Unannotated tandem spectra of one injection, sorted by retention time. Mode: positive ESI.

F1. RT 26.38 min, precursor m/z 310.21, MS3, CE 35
213.1398[1.000], 194.9981[0.519], 167.1621[0.036], 125.9423[0.146], 115.9798[0.045], 97.8502[0.022]

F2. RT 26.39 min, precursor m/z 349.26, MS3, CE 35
321.1839[0.394], 292.0896[0.226], 280.0480[0.065], 252.1728[1.000], 251.5528[0.117], 223.9303[0.070], 211.9107[0.132], 195.1478[0.634], 177.9294[0.135], 177.1246[0.510], 154.9043[0.275], 109.0827[0.131]

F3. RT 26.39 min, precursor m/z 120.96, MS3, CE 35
103.9909[0.715], 93.9507[1.000], 92.8588[0.024]

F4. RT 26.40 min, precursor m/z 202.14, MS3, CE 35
183.9853[1.000], 174.0828[0.141], 165.9724[0.063], 156.0060[0.039], 141.9842[0.171], 123.9868[0.050], 115.9347[0.155], 99.8213[0.033], 97.8768[0.055]

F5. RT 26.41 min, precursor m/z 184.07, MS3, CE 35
166.0748[0.102], 141.9591[1.000], 124.2469[0.076]

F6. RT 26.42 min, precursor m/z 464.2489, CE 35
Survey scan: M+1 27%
349.2427[0.078], 310.1827[1.000], 252.0442[0.023], 213.1087[0.035]

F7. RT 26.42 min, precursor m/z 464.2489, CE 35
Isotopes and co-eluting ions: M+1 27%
350.3460[0.084], 311.2493[1.000], 310.1662[0.504]

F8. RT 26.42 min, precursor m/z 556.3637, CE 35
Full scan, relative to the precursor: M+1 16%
550.2971[0.036], 546.2602[0.101], 543.9549[0.069], 538.2802[0.085], 528.9386[0.037], 512.4781[0.023], 506.2665[0.036], 489.5624[0.102], 454.2213[0.028], 437.7814[0.044], 391.1535[1.000], 388.7542[0.021], 354.4330[0.047], 326.0159[0.038], 290.1346[0.027], 278.9429[0.031], 274.1625[0.031], 238.0333[0.031]

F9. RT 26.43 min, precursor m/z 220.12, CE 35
202.0426[1.000], 184.0487[0.252], 174.0963[0.042], 115.9920[0.025], 89.9687[0.213]

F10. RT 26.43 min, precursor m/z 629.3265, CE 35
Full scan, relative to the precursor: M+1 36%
554.3262[0.363], 539.7055[0.622], 528.3936[1.000], 517.4147[0.456], 501.2602[0.688], 465.0461[0.483], 464.4233[0.411], 393.3304[0.437], 251.2641[0.178]

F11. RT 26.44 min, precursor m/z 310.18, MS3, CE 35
213.0858[1.000], 194.9397[0.436], 166.9769[0.031], 125.8804[0.144], 116.0043[0.043]

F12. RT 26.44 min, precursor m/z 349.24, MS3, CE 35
331.3560[0.030], 321.2510[0.435], 292.2112[0.033], 252.1155[1.000], 224.1132[0.132], 177.0534[0.208], 167.1487[0.023], 154.9233[0.072], 109.7594[0.048]

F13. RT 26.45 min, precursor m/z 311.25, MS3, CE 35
214.0926[1.000], 213.1254[0.557], 196.0701[0.414], 194.9162[0.219], 127.0787[0.041], 125.8710[0.344], 123.9048[0.057]

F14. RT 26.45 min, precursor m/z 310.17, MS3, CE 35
213.1264[1.000], 194.9789[0.479], 167.0497[0.031], 132.0688[0.031], 125.9075[0.190], 115.9458[0.120]

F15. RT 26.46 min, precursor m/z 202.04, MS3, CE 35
184.0298[1.000], 174.0575[0.181], 166.0530[0.055], 141.9278[0.158], 123.9657[0.052], 115.9079[0.158], 97.8796[0.043]

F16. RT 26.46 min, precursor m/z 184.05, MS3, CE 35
165.9592[0.271], 156.0778[0.049], 141.8531[1.000], 123.9987[0.122], 94.9645[0.051]

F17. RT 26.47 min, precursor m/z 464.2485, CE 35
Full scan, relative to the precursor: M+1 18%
349.1949[0.077], 310.1788[1.000], 252.0581[0.027], 213.1125[0.031], 195.0669[0.024]

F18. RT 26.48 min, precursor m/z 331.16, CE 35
322.1132[0.149], 313.2184[0.038], 289.8029[0.023], 255.0192[0.056], 252.7236[0.078], 242.1803[0.131], 177.0291[0.038], 166.0529[1.000], 111.8572[0.047]

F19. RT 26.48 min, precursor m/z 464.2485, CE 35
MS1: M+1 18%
350.3146[0.082], 349.2339[0.043], 311.2609[1.000], 310.1657[0.651], 253.1812[0.028], 252.1071[0.032], 213.0500[0.023]

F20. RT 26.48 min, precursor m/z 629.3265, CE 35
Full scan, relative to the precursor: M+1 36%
613.3248[0.067], 612.2311[1.000], 602.9876[0.283], 587.3134[0.428], 584.5208[0.094], 572.1110[0.155], 557.5052[0.162], 465.3850[0.913], 464.7269[0.626], 463.8072[0.090], 374.8464[0.053], 365.3623[0.076]

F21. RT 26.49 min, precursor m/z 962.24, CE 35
952.5637[0.143], 920.0688[0.406], 803.4755[0.194], 453.8963[1.000]

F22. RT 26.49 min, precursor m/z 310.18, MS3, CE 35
213.1616[1.000], 195.0082[0.507], 167.0446[0.025], 125.8845[0.129], 116.0190[0.057]

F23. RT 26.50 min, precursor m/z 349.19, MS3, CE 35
321.2957[0.371], 280.2239[0.112], 252.1243[1.000], 224.5756[0.057], 223.7228[0.051], 217.1018[0.144], 194.8744[0.106], 183.0486[0.024], 177.8549[0.038], 177.0772[0.467], 167.2004[0.021], 155.2395[0.037], 154.6035[0.082], 137.1432[0.137], 126.8888[0.038], 126.0526[0.038]

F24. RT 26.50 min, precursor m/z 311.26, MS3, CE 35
214.0988[1.000], 213.0585[0.467], 195.9573[0.456], 195.1191[0.229], 126.8011[0.067], 126.0135[0.135], 116.1017[0.066], 97.9492[0.022]

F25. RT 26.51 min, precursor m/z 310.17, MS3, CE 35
213.0493[1.000], 195.0008[0.471], 125.7392[0.126], 115.8544[0.055]

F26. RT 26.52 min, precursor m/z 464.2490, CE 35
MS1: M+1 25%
447.2943[0.026], 350.2407[0.085], 349.2449[0.031], 311.1651[1.000], 310.1597[0.596], 253.1814[0.024]

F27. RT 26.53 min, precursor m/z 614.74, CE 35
606.4836[1.000], 598.5385[0.600], 596.4877[0.403], 585.4085[0.288], 579.1283[0.881], 553.6179[0.163], 518.2982[0.699], 516.2612[0.193], 500.4661[0.342], 489.2383[0.162], 450.3036[0.570], 449.2974[0.758], 424.3025[0.202], 414.9202[0.227], 412.4817[0.252], 408.1707[0.292], 395.9119[0.367], 336.1457[0.325]

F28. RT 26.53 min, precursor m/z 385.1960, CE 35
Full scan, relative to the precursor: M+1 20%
378.2639[0.146], 376.9317[0.154], 371.3030[0.058], 369.3030[0.108], 368.2062[1.000], 367.4315[0.148], 345.7339[0.100], 340.0715[0.110], 321.2861[0.075], 314.7081[0.065], 309.1396[0.414], 254.2854[0.087], 223.1263[0.055], 221.1044[0.431], 220.0963[0.640], 191.1472[0.054], 175.9309[0.064], 166.1136[0.557]

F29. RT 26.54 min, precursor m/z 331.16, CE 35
314.1439[0.037], 313.3026[0.294], 285.0908[0.167], 251.7559[0.116], 247.1178[0.156], 241.9623[0.163], 224.9153[0.042], 211.2643[0.047], 183.9805[0.070], 166.0641[1.000], 119.8568[0.032]

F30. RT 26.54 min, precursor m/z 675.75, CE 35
658.5453[0.180], 657.5104[0.126], 613.8585[0.045], 582.9908[0.066], 543.2407[0.041], 542.3612[1.000], 525.3240[0.438], 514.2914[0.051], 510.0605[0.072], 507.4697[0.044], 461.3398[0.121], 443.1060[0.094], 426.2624[0.047], 425.3348[0.046], 407.4047[0.050], 374.1295[0.049], 328.2213[0.055], 213.9644[0.047]

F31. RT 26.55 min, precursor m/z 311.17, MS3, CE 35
214.1758[1.000], 213.1303[0.776], 195.9495[0.465], 194.9954[0.512], 167.9753[0.042], 166.9443[0.042], 126.9491[0.096], 125.8397[0.118], 117.2146[0.061], 116.0067[0.084]

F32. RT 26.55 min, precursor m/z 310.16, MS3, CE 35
213.1689[1.000], 195.0723[0.382], 166.9382[0.058], 125.8514[0.186], 116.0042[0.080], 97.9998[0.022]

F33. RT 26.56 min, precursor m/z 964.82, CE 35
866.0818[0.559], 827.0304[0.169], 777.6763[0.252], 768.2288[0.137], 736.9923[1.000], 636.4557[0.406]

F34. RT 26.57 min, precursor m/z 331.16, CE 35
313.2445[0.990], 254.1346[0.590], 183.0712[0.290], 181.9340[0.872], 166.1375[1.000]

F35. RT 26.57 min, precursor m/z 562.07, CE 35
525.8411[0.352], 518.3496[0.610], 490.9609[0.229], 428.4868[0.366], 408.4758[0.241], 407.4337[1.000], 396.0692[0.149], 342.3044[0.230], 324.2316[0.113], 197.1173[0.056]

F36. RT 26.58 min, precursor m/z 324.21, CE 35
268.1389[1.000], 212.0477[0.026]

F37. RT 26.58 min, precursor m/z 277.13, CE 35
259.1183[0.885], 235.2557[0.093], 231.1018[1.000], 215.1003[0.081], 209.9363[0.043], 192.0346[0.054], 156.0086[0.076], 109.9804[0.112]

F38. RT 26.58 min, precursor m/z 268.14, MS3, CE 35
252.0943[0.061], 212.0837[1.000]

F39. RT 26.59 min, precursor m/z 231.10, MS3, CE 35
214.1378[0.905], 213.1356[1.000], 197.2334[0.024], 186.1540[0.032], 159.9991[0.721]

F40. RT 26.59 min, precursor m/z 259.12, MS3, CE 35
231.1785[1.000], 215.2451[0.258], 192.0323[0.087], 189.3153[0.032]

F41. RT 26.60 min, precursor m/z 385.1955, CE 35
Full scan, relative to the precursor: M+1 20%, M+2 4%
379.0406[0.063], 377.1241[0.021], 376.2894[0.060], 375.6672[0.109], 367.1624[0.480], 354.4175[0.035], 339.2859[0.107], 335.9248[0.041], 318.8302[0.028], 253.0957[0.027], 223.0417[0.060], 220.1158[1.000], 204.1721[0.024], 201.9419[0.045], 119.9025[0.026]

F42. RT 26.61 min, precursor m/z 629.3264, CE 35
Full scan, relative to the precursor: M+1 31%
620.4869[1.000], 619.4784[0.619], 615.5773[0.579], 613.9339[0.113], 568.9944[0.149], 554.3983[0.418], 546.1225[0.404], 514.4490[0.665], 508.9929[0.122], 501.3012[0.264], 498.8571[0.567], 467.2235[0.282], 463.0980[0.799], 437.0249[0.524], 427.5219[0.791], 303.2892[0.583], 288.1293[0.636]

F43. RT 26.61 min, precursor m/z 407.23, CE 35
389.2628[0.021], 310.2505[0.608], 213.1645[1.000], 195.0603[0.061]

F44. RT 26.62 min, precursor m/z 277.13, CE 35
259.0716[1.000], 235.1350[0.067], 231.1260[0.764], 215.1330[0.103], 210.1162[0.031], 192.1307[0.079], 156.0740[0.049], 138.0669[0.032], 109.9914[0.141]

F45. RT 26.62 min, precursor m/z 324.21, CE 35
268.1361[1.000], 212.2025[0.020]

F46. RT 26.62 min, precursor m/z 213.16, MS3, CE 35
116.0491[1.000], 69.9620[0.188]

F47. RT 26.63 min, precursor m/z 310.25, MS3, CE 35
213.1456[1.000], 194.9604[0.510], 167.0367[0.026], 125.9006[0.115], 115.9516[0.063], 97.8970[0.021]

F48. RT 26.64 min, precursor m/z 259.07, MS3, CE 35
241.1721[0.022], 231.1157[1.000], 215.2108[0.460], 191.9878[0.068]

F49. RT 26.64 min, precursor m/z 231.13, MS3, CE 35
214.1220[0.832], 213.1555[1.000], 186.1952[0.037], 172.1808[0.068], 169.0840[0.021], 160.0705[0.316], 148.8454[0.030]

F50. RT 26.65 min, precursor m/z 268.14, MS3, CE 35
252.1832[0.059], 212.0714[1.000]

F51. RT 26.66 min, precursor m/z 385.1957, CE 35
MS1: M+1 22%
373.7561[0.085], 372.6593[0.095], 367.1048[0.140], 353.0744[0.041], 349.0130[0.107], 341.4037[0.239], 340.1629[0.052], 339.1554[0.024], 338.2824[0.196], 287.2763[0.051], 220.0458[1.000], 202.2174[0.124], 158.8131[0.036], 124.0455[0.020]

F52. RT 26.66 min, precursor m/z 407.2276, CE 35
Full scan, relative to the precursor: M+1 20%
310.2278[0.775], 213.0800[1.000], 194.9315[0.045]

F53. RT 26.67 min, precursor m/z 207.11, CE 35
193.0562[0.033], 190.1518[0.093], 189.0645[0.378], 178.8965[0.295], 166.0133[0.061], 161.0108[0.081], 150.9662[1.000], 149.1909[0.062], 145.0152[0.363], 137.1097[0.121], 132.8800[0.425]

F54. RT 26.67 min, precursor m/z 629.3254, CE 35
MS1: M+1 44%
615.9003[0.508], 611.1219[1.000], 598.7593[0.163], 594.8301[0.194], 590.7689[0.195], 588.6452[0.560], 583.0287[0.179], 571.8610[0.223], 553.7386[0.408], 539.4460[0.483], 528.9357[0.124], 517.9277[0.140], 515.5048[0.202], 494.5732[0.352], 483.5662[0.166], 464.9485[0.149], 270.7708[0.241], 178.9665[0.195]

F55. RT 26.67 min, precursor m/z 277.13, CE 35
259.1638[0.996], 235.1856[0.043], 231.1120[1.000], 215.1838[0.095], 210.1355[0.034], 192.0540[0.101], 156.0840[0.070], 138.0345[0.031], 109.9607[0.181]

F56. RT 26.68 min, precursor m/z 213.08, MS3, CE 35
115.9615[1.000], 69.9837[0.212]

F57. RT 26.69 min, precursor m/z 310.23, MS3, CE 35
213.0645[1.000], 195.0758[0.895], 125.9727[0.138], 115.9010[0.111]

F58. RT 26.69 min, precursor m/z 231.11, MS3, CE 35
214.1499[0.692], 213.1270[1.000], 186.1621[0.030], 160.0053[0.329]

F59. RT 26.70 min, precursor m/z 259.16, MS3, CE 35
231.1409[1.000], 215.0470[0.441], 192.1239[0.111]

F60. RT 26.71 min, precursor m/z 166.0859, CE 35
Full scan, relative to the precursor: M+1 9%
148.9754[0.102], 119.9616[1.000]

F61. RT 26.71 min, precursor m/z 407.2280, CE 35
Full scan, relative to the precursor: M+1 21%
310.2322[0.673], 213.0699[1.000], 195.1663[0.042]

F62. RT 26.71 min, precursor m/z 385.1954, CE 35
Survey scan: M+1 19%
378.9674[0.099], 372.8696[0.434], 367.1264[0.294], 344.0070[0.046], 341.2243[0.137], 339.1635[0.084], 323.3477[0.034], 307.3504[0.035], 294.2399[0.052], 287.2913[0.096], 249.2521[0.053], 220.0891[1.000], 212.9290[0.027], 210.0507[0.064], 207.0037[0.023], 204.1229[0.062], 202.0233[0.022], 166.1228[0.040]

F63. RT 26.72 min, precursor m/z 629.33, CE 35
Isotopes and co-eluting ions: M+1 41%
611.7039[0.163], 610.9584[1.000], 601.3345[0.653], 597.4034[0.075], 583.0771[0.355], 567.0007[0.165], 565.3904[0.180], 561.4630[0.813], 531.1230[0.176], 513.3091[0.212], 510.7213[0.093], 500.3824[0.311], 464.2031[0.104], 450.2521[0.197], 420.2307[0.129], 349.2532[0.079], 263.9262[0.039]

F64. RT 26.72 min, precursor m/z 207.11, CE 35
189.0296[0.432], 178.8336[0.325], 166.0009[0.039], 165.2157[0.049], 163.1177[0.040], 160.9757[0.053], 151.0281[1.000], 145.0238[0.388], 132.9600[0.545], 129.0432[0.024], 116.9727[0.030], 100.8551[0.039], 88.8610[0.093]

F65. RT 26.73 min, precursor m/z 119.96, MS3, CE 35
108.6013[0.056], 103.1335[0.396], 92.9723[1.000]

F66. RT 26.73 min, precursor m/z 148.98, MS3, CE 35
130.9368[1.000]

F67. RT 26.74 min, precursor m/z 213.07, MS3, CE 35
115.9607[1.000], 69.9906[0.158]

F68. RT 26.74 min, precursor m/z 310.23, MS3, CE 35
213.1376[1.000], 194.9195[0.437], 167.1641[0.042], 125.8596[0.230]

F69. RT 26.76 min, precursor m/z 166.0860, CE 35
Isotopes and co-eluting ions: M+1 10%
148.9708[0.100], 119.9410[1.000]

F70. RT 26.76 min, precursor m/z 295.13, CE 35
277.0689[1.000], 260.1605[0.157], 249.1088[0.346], 231.0841[0.080], 220.0875[0.038], 210.0476[0.030], 204.9246[0.025], 166.0897[0.053], 148.0033[0.784], 129.9858[0.073], 119.9089[0.755], 103.0010[0.030]

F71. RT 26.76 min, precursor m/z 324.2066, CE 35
268.1260[1.000], 212.1395[0.028]

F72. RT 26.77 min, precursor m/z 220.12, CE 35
202.0416[1.000], 184.0947[0.226], 174.0418[0.036], 115.9075[0.035], 89.8895[0.163]

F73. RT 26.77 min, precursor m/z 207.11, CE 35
189.0158[0.466], 178.8691[0.220], 168.0082[0.161], 166.0949[0.179], 151.1182[1.000], 146.9532[0.038], 144.9278[0.402], 132.9544[0.820]

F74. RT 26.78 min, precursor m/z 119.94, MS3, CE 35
102.9443[1.000], 93.0783[0.759]

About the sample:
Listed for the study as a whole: food metagenome, blank sample
Instrument: LTQ-FT (Thermo Fisher Scientific)
Sample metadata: food: Pork sausage Vienna; organism: food metagenome
Title: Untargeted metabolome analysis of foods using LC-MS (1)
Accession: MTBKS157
